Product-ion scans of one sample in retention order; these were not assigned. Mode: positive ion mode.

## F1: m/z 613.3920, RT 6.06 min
#mz,abundance
313.284,100
84.086,65
129.108,24
103.042,17
314.295,11
81.073,10
97.105,6
130.111,6
203.153,5
95.086,5

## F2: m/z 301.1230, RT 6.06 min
#mz,abundance
84.083,100
111.087,29
246.129,24
116.039,23
85.087,17
91.054,17
118.091,17
78.988,16
69.062,14
261.247,12

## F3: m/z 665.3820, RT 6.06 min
#mz,abundance
665.379,100
485.316,34
441.322,30
621.386,23
487.337,15
442.330,11
443.341,8
203.054,8
471.249,7
486.313,6

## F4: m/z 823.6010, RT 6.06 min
#mz,abundance
523.485,100
524.491,21
95.089,15
525.493,7
211.211,7
524.456,7
84.084,6
97.107,6
109.105,5
81.073,4

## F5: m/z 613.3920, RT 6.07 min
#mz,abundance
84.084,100
313.282,86
271.076,17
129.109,14
314.276,13
85.083,12
123.121,11
313.353,7
375.162,6
290.253,6

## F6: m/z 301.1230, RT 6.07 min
#mz,abundance
84.085,100
225.976,13
158.115,11
155.084,9
246.121,8
88.079,7
180.097,6
204.878,6
194.917,5
198.079,5

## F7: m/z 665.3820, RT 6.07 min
#mz,abundance
665.383,100
485.316,52
441.323,47
621.393,32
486.314,16
487.332,14
443.338,14
203.058,10
622.388,9
442.329,7

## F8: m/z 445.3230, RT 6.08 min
#mz,abundance
105.073,100
145.107,100
91.058,66
119.090,62
131.089,60
143.090,60
157.106,53
93.074,52
107.090,47
159.125,47

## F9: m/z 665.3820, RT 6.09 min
#mz,abundance
665.383,100
485.315,43
441.323,35
621.391,20
487.323,15
486.315,10
443.339,9
442.330,8
203.058,7
622.402,7

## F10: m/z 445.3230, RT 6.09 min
#mz,abundance
145.106,100
119.089,95
105.075,94
133.105,90
91.058,74
93.074,74
143.092,72
155.091,66
131.089,62
157.106,55

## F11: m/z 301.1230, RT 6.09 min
#mz,abundance
84.084,100
247.125,16
142.078,12
262.151,11
143.092,9
148.922,9
105.071,8
180.099,8
247.104,7
104.045,6

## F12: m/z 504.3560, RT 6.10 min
#mz,abundance
137.074,100
504.356,82
138.069,5
486.347,5
102.059,4
390.276,4
281.151,3
86.110,3
117.058,2
249.164,2

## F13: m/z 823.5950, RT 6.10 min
#mz,abundance
523.487,100
524.488,32
239.243,12
95.090,9
211.214,6
109.103,6
301.122,5
83.091,4
137.137,4
96.086,4

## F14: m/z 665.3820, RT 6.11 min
#mz,abundance
665.383,100
485.314,42
441.325,31
621.394,24
443.342,14
487.325,12
486.316,12
622.393,12
203.061,6
488.332,5

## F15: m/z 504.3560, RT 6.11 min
#mz,abundance
137.074,100
504.352,82
486.336,6
152.033,4
362.279,2
138.078,2
390.265,2
442.241,2
170.049,2

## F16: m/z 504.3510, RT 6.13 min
#mz,abundance
504.354,100
137.073,70
138.076,6
260.252,4
486.346,4
487.342,3
131.087,2
152.039,2
203.076,1
366.207,1

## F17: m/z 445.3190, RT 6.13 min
#mz,abundance
93.074,100
105.074,82
131.092,71
91.058,67
143.090,58
145.103,55
195.120,52
155.092,47
159.122,45
169.105,41

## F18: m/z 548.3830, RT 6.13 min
#mz,abundance
548.381,100
137.074,30
308.131,9
290.120,4
406.304,3
434.298,3
309.131,2
138.076,2
194.051,1
266.116,1

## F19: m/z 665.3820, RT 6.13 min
#mz,abundance
665.378,100
441.323,45
485.313,43
621.391,29
443.336,15
442.330,13
622.390,11
486.319,11
487.341,9
203.060,9

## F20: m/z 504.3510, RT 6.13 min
#mz,abundance
504.353,100
137.073,76
486.341,8
390.276,4
138.078,3
152.039,3
199.180,3
330.294,3
200.056,2
409.798,2

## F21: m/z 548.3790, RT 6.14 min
#mz,abundance
548.377,100
137.074,23
308.129,12
406.301,4
290.120,4
434.295,3
248.106,2
266.118,2
138.076,1
309.132,1

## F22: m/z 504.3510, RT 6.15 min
#mz,abundance
504.351,100
137.074,94
138.074,6
486.338,5
105.037,4
390.271,4
329.258,4
362.286,4
249.094,3
372.066,3

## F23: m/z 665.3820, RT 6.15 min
#mz,abundance
665.377,100
485.311,61
621.388,41
487.328,22
441.332,20
442.324,16
486.321,14
203.061,14
204.056,10
443.351,9

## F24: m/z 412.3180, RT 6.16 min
#mz,abundance
84.086,100
285.252,76
84.048,73
95.090,36
102.059,29
129.107,22
97.105,19
85.088,18
109.088,12
81.071,11

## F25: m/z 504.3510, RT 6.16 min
#mz,abundance
504.353,100
137.074,63
486.329,6
138.078,5
486.352,4
485.324,2
390.294,2
134.881,2
267.255,2
121.111,2

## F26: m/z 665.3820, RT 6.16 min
#mz,abundance
665.381,100
485.308,31
487.336,18
441.336,15
488.340,12
621.385,11
621.418,10
66.048,9
538.288,8
170.073,8

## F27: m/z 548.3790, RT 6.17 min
#mz,abundance
548.378,100
137.074,21
308.129,12
434.297,4
406.300,4
290.119,4
248.107,2
138.074,1
309.131,1
530.360,1

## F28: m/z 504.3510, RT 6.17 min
#mz,abundance
504.357,100
137.073,99
138.078,17
248.108,11
364.242,9
362.280,8
441.877,6
79.057,6
131.087,6
311.243,6

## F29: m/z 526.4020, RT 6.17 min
#mz,abundance
115.091,100
102.059,28
84.048,26
70.069,12
116.094,5
97.080,3
282.287,3
208.113,2
85.053,2

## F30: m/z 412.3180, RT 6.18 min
#mz,abundance
84.084,100
84.047,16
81.077,10
394.404,9
85.089,6
65.045,6
93.074,6
121.104,6
137.103,6
117.073,5
